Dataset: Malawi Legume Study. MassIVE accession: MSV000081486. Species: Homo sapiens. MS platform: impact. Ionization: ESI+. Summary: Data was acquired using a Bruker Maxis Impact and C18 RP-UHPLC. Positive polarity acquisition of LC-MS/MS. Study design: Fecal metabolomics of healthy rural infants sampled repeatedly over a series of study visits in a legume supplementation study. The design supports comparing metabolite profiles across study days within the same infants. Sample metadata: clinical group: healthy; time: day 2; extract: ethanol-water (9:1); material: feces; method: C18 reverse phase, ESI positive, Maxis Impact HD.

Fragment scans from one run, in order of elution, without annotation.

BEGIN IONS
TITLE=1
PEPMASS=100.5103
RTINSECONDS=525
88.003 95
97.010 100
100.508 90
END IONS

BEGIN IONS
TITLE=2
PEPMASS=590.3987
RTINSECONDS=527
184.888 11
285.817 9
310.310 11
325.218 8
352.803 12
451.100 8
473.429 7
587.546 100
588.553 39
590.400 48
END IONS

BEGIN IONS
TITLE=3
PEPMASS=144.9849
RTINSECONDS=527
85.886 2
102.062 2
103.953 4
121.965 100
123.964 7
131.961 15
140.995 2
END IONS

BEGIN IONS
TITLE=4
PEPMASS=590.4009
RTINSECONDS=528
162.907 4
250.860 7
281.068 5
353.795 5
388.854 4
546.653 5
587.546 100
588.377 5
588.552 40
590.400 76
END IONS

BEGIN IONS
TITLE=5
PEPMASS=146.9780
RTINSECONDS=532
118.966 4
123.937 3
123.964 100
133.961 11
146.980 29
END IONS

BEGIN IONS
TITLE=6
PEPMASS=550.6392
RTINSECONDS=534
131.035 24
158.964 35
230.155 24
279.706 20
298.346 100
299.354 38
382.753 24
530.989 30
548.307 21
548.994 24
END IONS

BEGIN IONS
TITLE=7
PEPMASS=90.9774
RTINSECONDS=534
88.003 100
88.505 26
END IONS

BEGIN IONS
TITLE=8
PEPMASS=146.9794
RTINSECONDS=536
105.958 5
121.966 3
122.966 4
123.964 100
133.958 12
146.981 33
END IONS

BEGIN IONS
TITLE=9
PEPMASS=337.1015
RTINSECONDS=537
154.124 6
184.892 6
205.174 6
235.122 5
249.907 6
296.147 6
321.164 6
333.097 6
337.105 100
END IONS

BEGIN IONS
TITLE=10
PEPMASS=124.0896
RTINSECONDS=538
83.059 1
124.087 100
END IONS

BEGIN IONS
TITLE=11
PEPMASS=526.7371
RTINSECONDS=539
184.890 25
188.911 16
190.901 100
192.905 13
206.911 13
208.914 43
217.127 13
226.949 21
321.867 18
523.614 20
END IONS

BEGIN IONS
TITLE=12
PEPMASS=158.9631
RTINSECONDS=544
76.933 6
88.051 10
90.885 7
90.976 100
95.015 5
102.089 7
134.975 10
140.960 11
END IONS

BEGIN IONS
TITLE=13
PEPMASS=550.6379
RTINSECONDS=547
103.946 37
243.941 35
298.350 100
299.354 64
313.296 34
384.967 34
385.231 38
503.115 35
516.303 39
534.485 63
END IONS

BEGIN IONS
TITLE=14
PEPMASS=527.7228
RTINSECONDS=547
90.980 14
190.859 13
190.901 100
191.899 15
192.904 7
208.916 14
226.950 40
302.825 6
320.864 16
525.365 7
END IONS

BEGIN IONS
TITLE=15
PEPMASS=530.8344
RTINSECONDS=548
90.977 37
158.965 18
180.981 10
184.889 16
190.909 17
191.902 17
192.923 9
226.949 100
242.851 8
485.816 8
END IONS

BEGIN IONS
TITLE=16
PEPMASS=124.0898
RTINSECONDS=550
83.061 2
84.046 1
96.043 1
107.062 1
124.087 100
END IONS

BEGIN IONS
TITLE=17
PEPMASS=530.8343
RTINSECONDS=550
80.945 22
158.963 21
191.901 26
192.901 13
226.951 100
227.957 16
284.816 14
295.889 11
329.243 12
420.783 16
END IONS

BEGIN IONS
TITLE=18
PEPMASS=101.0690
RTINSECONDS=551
83.084 4
101.071 100
END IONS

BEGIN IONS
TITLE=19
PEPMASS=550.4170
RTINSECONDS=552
90.977 78
145.098 64
158.967 54
216.926 59
243.945 66
297.335 49
298.343 56
381.176 48
434.259 48
550.414 100
END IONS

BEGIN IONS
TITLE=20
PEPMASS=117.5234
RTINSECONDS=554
76.934 53
98.993 100
END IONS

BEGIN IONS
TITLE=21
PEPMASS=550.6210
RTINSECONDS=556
119.086 27
197.140 17
212.973 20
216.877 16
216.925 35
226.961 19
229.000 24
243.937 20
298.349 100
299.345 20
END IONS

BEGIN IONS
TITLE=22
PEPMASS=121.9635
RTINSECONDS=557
98.010 15
119.969 8
121.965 100
END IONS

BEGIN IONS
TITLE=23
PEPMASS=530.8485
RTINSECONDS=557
90.977 11
158.963 14
164.930 7
190.902 22
193.013 6
210.916 7
226.952 100
228.971 5
507.340 5
529.317 9
END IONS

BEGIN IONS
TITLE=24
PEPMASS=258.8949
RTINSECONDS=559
90.977 100
177.082 6
191.020 5
192.893 5
238.882 5
240.131 8
241.260 5
END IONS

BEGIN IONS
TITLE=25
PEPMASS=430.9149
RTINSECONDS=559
90.977 35
158.962 42
177.095 11
184.890 17
226.949 100
236.140 16
320.865 14
428.361 15
429.273 19
429.318 29
END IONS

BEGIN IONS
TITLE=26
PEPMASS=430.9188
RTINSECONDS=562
80.943 13
90.978 41
91.980 10
158.962 22
184.891 7
226.952 100
333.212 7
362.934 7
429.283 20
429.309 16
END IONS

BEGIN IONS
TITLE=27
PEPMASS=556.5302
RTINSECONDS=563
82.944 25
226.954 36
264.270 100
282.280 34
506.497 22
536.503 39
537.505 24
538.523 35
539.522 24
556.523 77
END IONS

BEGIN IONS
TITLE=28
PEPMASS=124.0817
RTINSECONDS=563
82.068 20
83.059 100
END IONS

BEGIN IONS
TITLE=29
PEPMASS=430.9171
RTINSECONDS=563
90.961 7
90.973 8
129.960 7
151.112 7
158.963 14
216.926 10
226.919 8
226.951 100
429.283 14
429.320 23
END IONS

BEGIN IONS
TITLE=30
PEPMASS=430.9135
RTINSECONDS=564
90.977 50
132.989 11
158.965 38
184.890 16
186.995 10
207.027 11
226.951 100
295.014 11
347.016 10
429.291 26
END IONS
